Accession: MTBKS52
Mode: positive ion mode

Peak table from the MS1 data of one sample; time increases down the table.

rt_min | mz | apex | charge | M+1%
15.64 | 522.506 | 2.9e1 | - | -
15.64 | 581.593 | 2.0e1 | - | -
15.64 | 530.456 | 9.1e0 | - | -
15.65 | 146.982 | 3.0e1 | - | -
15.65 | 407.341 | 2.8e1 | - | -
15.65 | 494.462 | 1.8e1 | - | -
15.65 | 470.468 | 1.0e1 | - | -
15.66 | 576.547 | 3.5e1 | - | -
15.66 | 512.509 | 2.0e1 | - | -
15.66 | 605.578 | 1.7e1 | - | -
15.66 | 639.671 | 1.1e1 | - | -
15.67 | 548.509 | 2.7e1 | - | -
15.67 | 508.485 | 2.6e1 | - | -
15.67 | 453.788 | 2.6e1 | - | -
15.67 | 165.992 | 2.0e1 | - | -
15.67 | 157.086 | 8.1e0 | - | -
15.68 | 632.614 | 3.0e1 | 1 | 47
15.68 | 662.662 | 2.1e1 | - | -
15.69 | 536.513 | 3.5e1 | - | -
15.69 | 634.610 | 3.3e1 | - | -
15.69 | 102.130 | 2.1e1 | - | -
15.69 | 628.578 | 2.0e1 | - | -
15.69 | 113.967 | 1.7e1 | - | -
15.69 | 597.620 | 1.8e1 | - | -
15.69 | 672.611 | 1.5e1 | - | -
15.69 | 533.480 | 1.4e1 | - | -
15.70 | 241.888 | 2.8e1 | - | -
15.70 | 574.525 | 2.7e1 | - | -
15.70 | 648.662 | 2.2e1 | - | -
15.70 | 572.507 | 1.8e1 | - | -
15.70 | 511.489 | 1.3e1 | - | -
15.70 | 111.849 | 6.1e0 | - | -
15.71 | 608.605 | 3.7e1 | 1 | 57
15.71 | 686.664 | 1.6e1 | - | -
15.71 | 158.961 | 1.2e1 | - | -
15.71 | 109.521 | 1.0e1 | - | -
15.71 | 728.709 | 9.1e0 | - | -
15.71 | 217.108 | 9.1e0 | - | -
15.71 | 653.576 | 6.0e0 | - | -
15.72 | 606.588 | 3.4e1 | - | -
15.72 | 588.542 | 3.1e1 | - | -
15.72 | 786.516 | 1.7e1 | - | -
15.73 | 758.474 | 3.7e1 | - | -
15.73 | 841.525 | 3.7e1 | - | -
15.73 | 630.597 | 2.5e1 | 1 | 64
15.73 | 613.541 | 1.3e1 | - | -
15.74 | 716.190 | 1.3e1 | - | -
15.75 | 534.501 | 2.4e1 | - | -
15.75 | 614.565 | 2.0e1 | - | -
15.75 | 658.626 | 1.7e1 | - | -
15.75 | 245.882 | 3.1e1 | - | -
15.75 | 124.089 | 1.0e1 | - | -
15.75 | 517.455 | 8.1e0 | - | -
15.75 | 813.187 | 5.1e0 | - | -
15.76 | 554.561 | 3.9e1 | - | -
15.76 | 524.518 | 3.8e1 | - | -
15.76 | 621.618 | 2.3e1 | - | -
15.76 | 105.957 | 1.1e1 | - | -
15.77 | 540.536 | 3.2e1 | - | -
15.77 | 115.966 | 2.4e1 | - | -
15.77 | 607.578 | 2.2e1 | - | -
15.77 | 605.579 | 2.2e1 | - | -
15.77 | 354.196 | 1.6e1 | - | -
15.77 | 147.932 | 8.7e0 | - | -
15.77 | 727.681 | 6.1e0 | - | -
15.77 | 111.594 | 4.1e0 | - | -
15.78 | 576.550 | 3.5e1 | - | -
15.78 | 624.636 | 3.1e1 | - | -
15.78 | 512.520 | 3.0e1 | - | -
15.78 | 633.612 | 1.9e1 | - | -
15.78 | 645.628 | 1.1e1 | - | -
15.78 | 814.201 | 6.1e0 | - | -
15.79 | 562.529 | 2.9e1 | - | -
15.79 | 535.492 | 2.1e1 | - | -
15.80 | 620.613 | 3.5e1 | - | -
15.80 | 608.598 | 3.3e1 | - | -
15.80 | 630.606 | 2.8e1 | - | -
15.80 | 284.918 | 2.8e1 | - | -
15.80 | 103.957 | 2.1e1 | - | -
15.80 | 138.974 | 1.9e1 | - | -
15.80 | 678.675 | 1.8e1 | - | -
15.80 | 485.344 | 8.1e0 | - | -
15.80 | 622.623 | 3.9e1 | - | -
15.80 | 596.603 | 3.5e1 | - | -
15.80 | 610.629 | 2.4e1 | - | -
15.80 | 581.586 | 1.8e1 | - | -
15.81 | 141.984 | 3.9e1 | - | -
15.81 | 397.218 | 3.6e1 | - | -
15.81 | 546.497 | 2.3e1 | - | -
15.81 | 558.491 | 2.0e1 | - | -
15.81 | 157.082 | 1.2e1 | - | -
15.81 | 643.566 | 1.2e1 | - | -
15.82 | 102.133 | 2.1e1 | - | -
15.82 | 482.465 | 1.7e1 | - | -
15.82 | 583.605 | 1.5e1 | - | -
15.82 | 102.504 | 7.1e0 | - | -
15.83 | 548.516 | 3.4e1 | - | -
15.83 | 182.194 | 2.3e1 | - | -
15.83 | 589.543 | 1.6e1 | - | -
15.83 | 689.663 | 1.3e1 | - | -
15.83 | 527.533 | 8.1e0 | - | -
15.84 | 522.501 | 2.9e1 | - | -
15.84 | 644.610 | 2.6e1 | - | -
15.84 | 642.588 | 2.2e1 | - | -
15.85 | 595.599 | 2.5e1 | - | -
15.85 | 565.544 | 2.3e1 | - | -
15.85 | 593.589 | 2.0e1 | - | -
15.85 | 165.993 | 1.9e1 | - | -
15.85 | 601.530 | 1.4e1 | - | -
15.85 | 384.345 | 1.4e1 | - | -
15.85 | 718.717 | 9.1e0 | - | -
15.86 | 676.651 | 2.3e1 | - | -
15.86 | 140.963 | 2.2e1 | - | -
15.86 | 656.608 | 1.9e1 | - | -
15.86 | 636.647 | 3.0e1 | - | -
15.86 | 339.349 | 2.5e1 | - | -
15.86 | 113.968 | 2.1e1 | - | -
15.86 | 663.631 | 1.4e1 | - | -
15.86 | 124.087 | 1.3e1 | - | -
15.86 | 651.634 | 1.2e1 | - | -
15.86 | 102.091 | 1.2e1 | - | -
15.86 | 147.933 | 7.1e0 | - | -
15.87 | 618.594 | 3.4e1 | - | -
15.87 | 663.483 | 1.4e1 | - | -
15.88 | 406.328 | 2.9e1 | - | -
15.88 | 186.978 | 2.6e1 | - | -
15.88 | 715.203 | 1.9e1 | - | -
15.88 | 549.508 | 1.8e1 | - | -
15.88 | 521.479 | 1.4e1 | - | -
15.88 | 519.462 | 1.4e1 | - | -
15.88 | 527.514 | 1.0e1 | - | -
15.88 | 583.506 | 7.7e0 | - | -
15.89 | 524.517 | 3.3e1 | - | -
15.89 | 572.517 | 1.6e1 | - | -
15.89 | 677.659 | 1.1e1 | - | -
15.90 | 590.557 | 3.8e1 | - | -
15.90 | 284.913 | 2.8e1 | - | -
15.90 | 715.191 | 2.3e1 | - | -
15.91 | 245.881 | 2.7e1 | - | -
15.91 | 286.912 | 1.7e1 | - | -
15.91 | 664.667 | 2.1e1 | - | -
15.91 | 101.015 | 1.8e1 | - | -
15.91 | 690.677 | 1.7e1 | - | -
15.91 | 138.980 | 1.4e1 | - | -
15.92 | 512.514 | 2.4e1 | - | -
15.92 | 158.966 | 9.1e0 | - | -
15.93 | 618.599 | 3.5e1 | - | -
15.93 | 630.592 | 2.9e1 | - | -
15.93 | 624.637 | 2.7e1 | - | -
15.93 | 102.128 | 2.5e1 | - | -
15.93 | 103.959 | 2.3e1 | - | -
15.93 | 647.624 | 2.1e1 | - | -
15.93 | 586.538 | 1.6e1 | - | -
15.93 | 612.610 | 1.1e1 | - | -
15.94 | 632.610 | 3.4e1 | - | -
15.94 | 533.478 | 2.0e1 | - | -
15.94 | 670.648 | 1.3e1 | - | -
15.94 | 701.683 | 8.1e0 | - | -
15.95 | 660.626 | 2.5e1 | - | -
15.95 | 676.665 | 2.4e1 | - | -
15.95 | 507.263 | 1.0e1 | - | -
15.95 | 698.675 | 9.5e0 | - | -
15.95 | 653.682 | 8.1e0 | - | -
15.95 | 102.069 | 5.1e0 | - | -
15.96 | 610.618 | 2.7e1 | - | -
15.96 | 510.504 | 2.4e1 | - | -
15.96 | 662.650 | 2.2e1 | - | -
15.96 | 656.607 | 1.5e1 | - | -
15.96 | 928.247 | 1.4e1 | - | -
15.96 | 149.025 | 1.3e1 | - | -
15.97 | 604.581 | 3.8e1 | - | -
15.97 | 524.507 | 3.0e1 | - | -
15.97 | 545.468 | 1.0e1 | - | -
15.97 | 568.582 | 3.7e1 | - | -
15.97 | 565.549 | 2.2e1 | - | -
15.97 | 707.746 | 8.1e0 | - | -
15.97 | 102.508 | 4.1e0 | - | -
15.98 | 568.571 | 3.7e1 | - | -
15.98 | 616.555 | 2.7e1 | - | -
15.98 | 508.491 | 1.9e1 | - | -
15.98 | 621.604 | 1.8e1 | - | -
15.98 | 642.599 | 1.7e1 | - | -
15.98 | 587.521 | 1.0e1 | - | -
15.98 | 171.151 | 8.1e0 | - | -
15.99 | 146.982 | 3.1e1 | - | -
15.99 | 688.670 | 2.1e1 | - | -
15.99 | 142.990 | 1.5e1 | - | -
15.99 | 136.027 | 1.5e1 | - | -
15.99 | 813.216 | 5.1e0 | - | -
16.00 | 550.530 | 3.4e1 | - | -
16.00 | 650.658 | 3.2e1 | - | -
16.00 | 567.557 | 2.3e1 | - | -
16.00 | 635.622 | 1.8e1 | - | -
16.00 | 532.488 | 1.5e1 | - | -
16.00 | 657.611 | 1.1e1 | - | -
16.00 | 653.659 | 1.0e1 | - | -
16.00 | 137.971 | 7.1e0 | - | -
16.00 | 721.670 | 7.1e0 | - | -
16.01 | 608.617 | 3.5e1 | - | -
16.01 | 563.532 | 2.1e1 | - | -
16.01 | 583.589 | 2.1e1 | - | -
16.01 | 691.691 | 8.1e0 | - | -
16.02 | 646.623 | 3.5e1 | - | -
16.02 | 186.980 | 2.9e1 | - | -
16.02 | 535.485 | 2.1e1 | - | -
16.02 | 499.498 | 7.1e0 | - | -
16.02 | 594.593 | 3.8e1 | - | -
16.02 | 602.558 | 3.1e1 | - | -
16.02 | 636.637 | 3.0e1 | - | -
16.02 | 103.955 | 1.6e1 | - | -
16.02 | 567.426 | 8.7e0 | - | -
16.02 | 575.406 | 8.3e0 | - | -
16.03 | 512.521 | 2.4e1 | - | -
16.03 | 496.492 | 1.7e1 | - | -
16.03 | 112.083 | 1.5e1 | - | -
16.04 | 562.534 | 3.6e1 | - | -
16.04 | 102.129 | 2.7e1 | - | -
16.04 | 660.646 | 2.5e1 | - | -
16.04 | 658.632 | 2.0e1 | - | -
16.04 | 525.517 | 1.9e1 | - | -
16.04 | 384.351 | 1.1e1 | - | -
16.04 | 109.519 | 6.1e0 | - | -
16.05 | 596.613 | 2.9e1 | 1 | 48
16.05 | 534.493 | 2.6e1 | - | -
16.05 | 707.484 | 1.4e1 | - | -
16.05 | 558.481 | 1.4e1 | - | -
16.05 | 105.955 | 1.1e1 | - | -
16.06 | 648.634 | 3.3e1 | - | -
16.06 | 577.549 | 2.5e1 | - | -
16.06 | 616.581 | 2.5e1 | - | -
16.06 | 103.959 | 2.3e1 | - | -
16.06 | 413.279 | 2.2e1 | - | -
16.06 | 140.968 | 2.1e1 | - | -
16.06 | 105.959 | 1.2e1 | - | -
16.07 | 182.192 | 2.4e1 | - | -
16.07 | 644.598 | 2.2e1 | - | -
16.07 | 600.552 | 1.8e1 | - | -
16.07 | 617.576 | 1.3e1 | - | -
16.07 | 114.014 | 1.2e1 | - | -
16.08 | 692.702 | 2.2e1 | - | -
16.08 | 245.883 | 2.0e1 | - | -
16.08 | 450.373 | 9.1e0 | - | -
16.08 | 681.711 | 7.6e0 | - | -
16.08 | 654.620 | 2.1e1 | - | -
16.08 | 520.478 | 1.5e1 | - | -
16.08 | 929.201 | 1.1e1 | - | -
16.08 | 378.332 | 4.9e0 | - | -
16.09 | 632.611 | 3.8e1 | - | -
16.09 | 524.517 | 2.6e1 | - | -
16.09 | 186.985 | 2.6e1 | - | -
16.09 | 241.891 | 1.6e1 | - | -
16.09 | 612.631 | 1.4e1 | - | -
16.09 | 514.530 | 1.0e1 | - | -
16.10 | 622.620 | 3.3e1 | - | -
16.10 | 470.450 | 1.0e1 | - | -
16.11 | 140.997 | 3.6e1 | - | -
16.11 | 113.965 | 1.8e1 | - | -
16.11 | 663.458 | 1.0e1 | - | -
16.11 | 661.648 | 1.0e1 | - | -
16.12 | 564.555 | 3.3e1 | - | -
16.12 | 522.505 | 2.8e1 | - | -
16.12 | 676.665 | 2.2e1 | - | -
16.12 | 569.586 | 1.6e1 | - | -
16.13 | 624.619 | 3.3e1 | - | -
16.13 | 634.612 | 3.0e1 | - | -
16.13 | 630.600 | 2.8e1 | - | -
16.13 | 548.514 | 2.7e1 | - | -
16.13 | 649.652 | 2.0e1 | - | -
16.13 | 147.949 | 9.1e0 | - | -
16.13 | 236.164 | 7.1e0 | - | -
16.13 | 602.571 | 3.2e1 | - | -
16.13 | 526.541 | 2.6e1 | - | -
16.13 | 103.961 | 2.3e1 | - | -
16.13 | 619.596 | 2.0e1 | - | -
16.14 | 662.644 | 2.5e1 | - | -
16.14 | 716.192 | 1.5e1 | - | -
16.14 | 484.481 | 1.2e1 | - | -
16.14 | 115.971 | 8.1e0 | - | -
16.15 | 564.535 | 3.6e1 | - | -
16.15 | 186.981 | 3.0e1 | - | -
16.15 | 524.506 | 3.0e1 | - | -
16.15 | 102.129 | 2.9e1 | - | -
16.15 | 567.581 | 2.3e1 | - | -
16.15 | 101.012 | 1.8e1 | - | -
16.15 | 700.665 | 1.1e1 | - | -
16.15 | 224.996 | 6.1e0 | - | -
16.16 | 562.538 | 3.3e1 | - | -
16.16 | 245.882 | 1.9e1 | - | -
16.16 | 697.622 | 7.1e0 | - | -
16.17 | 142.996 | 1.7e1 | - | -
16.17 | 487.363 | 1.6e1 | - | -
16.17 | 250.181 | 1.5e1 | - | -
16.17 | 651.660 | 1.4e1 | - | -
16.17 | 101.507 | 1.3e1 | - | -
16.17 | 100.077 | 6.1e0 | - | -
16.18 | 596.610 | 3.5e1 | - | -
16.18 | 589.541 | 2.1e1 | - | -
16.18 | 633.616 | 1.6e1 | - | -
16.18 | 149.935 | 1.0e1 | - | -
16.19 | 610.616 | 2.4e1 | - | -
16.19 | 652.667 | 2.2e1 | - | -
16.19 | 617.580 | 1.8e1 | - | -
16.19 | 625.656 | 1.6e1 | - | -
16.19 | 157.092 | 1.2e1 | - | -
16.19 | 504.452 | 8.1e0 | - | -
16.19 | 115.964 | 7.5e0 | - | -
16.19 | 650.655 | 2.7e1 | - | -
16.19 | 674.656 | 2.0e1 | - | -
16.19 | 542.565 | 1.5e1 | - | -
16.19 | 480.446 | 1.2e1 | - | -
16.19 | 545.473 | 1.1e1 | - | -
16.19 | 518.470 | 1.0e1 | - | -
16.19 | 728.702 | 9.1e0 | - | -
16.21 | 666.651 | 2.0e1 | - | -
16.21 | 546.505 | 1.6e1 | - | -
16.21 | 173.079 | 7.5e0 | - | -
16.22 | 564.545 | 3.5e1 | - | -
16.22 | 662.665 | 2.5e1 | - | -
16.22 | 647.628 | 2.3e1 | - | -
16.22 | 301.152 | 2.1e1 | - | -
16.23 | 606.576 | 3.8e1 | - | -
16.23 | 558.499 | 1.3e1 | - | -
16.24 | 582.590 | 3.3e1 | - | -
16.24 | 524.516 | 3.1e1 | - | -
16.24 | 539.534 | 1.9e1 | - | -
16.24 | 688.672 | 1.8e1 | - | -
16.24 | 715.184 | 1.8e1 | - | -
16.24 | 686.650 | 1.7e1 | - | -
16.24 | 569.584 | 1.6e1 | - | -
16.24 | 593.583 | 1.6e1 | - | -
16.24 | 284.901 | 1.4e1 | - | -
16.24 | 171.147 | 1.2e1 | - | -
16.24 | 453.777 | 1.2e1 | - | -
16.24 | 452.410 | 8.1e0 | - | -
16.24 | 616.570 | 2.7e1 | - | -
16.24 | 145.961 | 1.3e1 | - | -
16.25 | 635.142 | 3.3e1 | - | -
16.25 | 113.017 | 2.0e1 | - | -
16.25 | 663.647 | 1.3e1 | - | -
16.25 | 542.592 | 7.1e0 | - | -
16.26 | 592.579 | 3.5e1 | - | -
16.26 | 624.652 | 3.2e1 | - | -
16.26 | 577.529 | 2.1e1 | - | -
16.26 | 136.022 | 1.8e1 | - | -
16.26 | 694.707 | 1.2e1 | - | -
16.26 | 643.596 | 1.0e1 | - | -
16.27 | 182.192 | 2.5e1 | - | -
16.27 | 223.995 | 2.3e1 | - | -
16.27 | 649.633 | 2.1e1 | - | -
16.27 | 629.197 | 2.0e1 | - | -
16.27 | 563.534 | 1.7e1 | - | -
16.27 | 587.520 | 1.4e1 | - | -
16.27 | 359.241 | 1.2e1 | - | -
16.28 | 560.517 | 2.3e1 | - | -
16.28 | 101.509 | 1.0e1 | - | -
16.29 | 588.543 | 3.5e1 | - | -
16.29 | 512.514 | 2.3e1 | - | -
16.29 | 652.663 | 1.9e1 | - | -
16.29 | 112.087 | 1.8e1 | - | -
16.29 | 597.614 | 1.6e1 | - | -
16.29 | 586.550 | 1.6e1 | - | -
16.29 | 487.358 | 1.5e1 | - | -
16.29 | 677.666 | 1.1e1 | - | -
16.29 | 671.599 | 9.6e0 | - | -
16.29 | 456.464 | 6.1e0 | - | -
16.30 | 674.667 | 2.1e1 | - | -
16.30 | 215.127 | 1.7e1 | - | -
16.30 | 102.090 | 1.6e1 | - | -
16.30 | 663.658 | 1.5e1 | - | -
16.30 | 759.704 | 6.1e0 | - | -
16.30 | 102.129 | 3.6e1 | - | -
16.30 | 664.674 | 2.4e1 | - | -
16.30 | 658.620 | 2.2e1 | - | -
16.30 | 628.597 | 2.1e1 | - | -
16.30 | 537.501 | 1.9e1 | - | -
16.30 | 609.609 | 1.8e1 | - | -
16.30 | 337.339 | 1.0e1 | - | -
16.31 | 103.958 | 2.8e1 | - | -
16.31 | 562.530 | 2.6e1 | - | -
16.31 | 561.507 | 1.7e1 | - | -
16.31 | 110.016 | 1.6e1 | - | -
16.31 | 730.720 | 1.0e1 | - | -
16.32 | 139.991 | 3.6e1 | - | -
16.32 | 646.623 | 2.7e1 | - | -
16.32 | 607.599 | 2.3e1 | - | -
16.32 | 630.588 | 2.3e1 | - | -
16.32 | 584.493 | 1.2e1 | - | -
16.33 | 552.550 | 3.7e1 | - | -
16.33 | 406.334 | 3.0e1 | - | -
16.33 | 650.641 | 2.9e1 | - | -
16.33 | 715.196 | 1.5e1 | - | -
16.33 | 495.451 | 1.3e1 | - | -
16.34 | 590.554 | 3.0e1 | - | -
16.34 | 243.886 | 2.9e1 | - | -
16.34 | 546.501 | 1.8e1 | - | -
16.34 | 644.581 | 1.3e1 | - | -
16.35 | 565.535 | 2.1e1 | - | -
16.35 | 112.519 | 1.8e1 | - | -
16.35 | 339.353 | 1.4e1 | - | -
16.35 | 140.962 | 1.1e1 | - | -
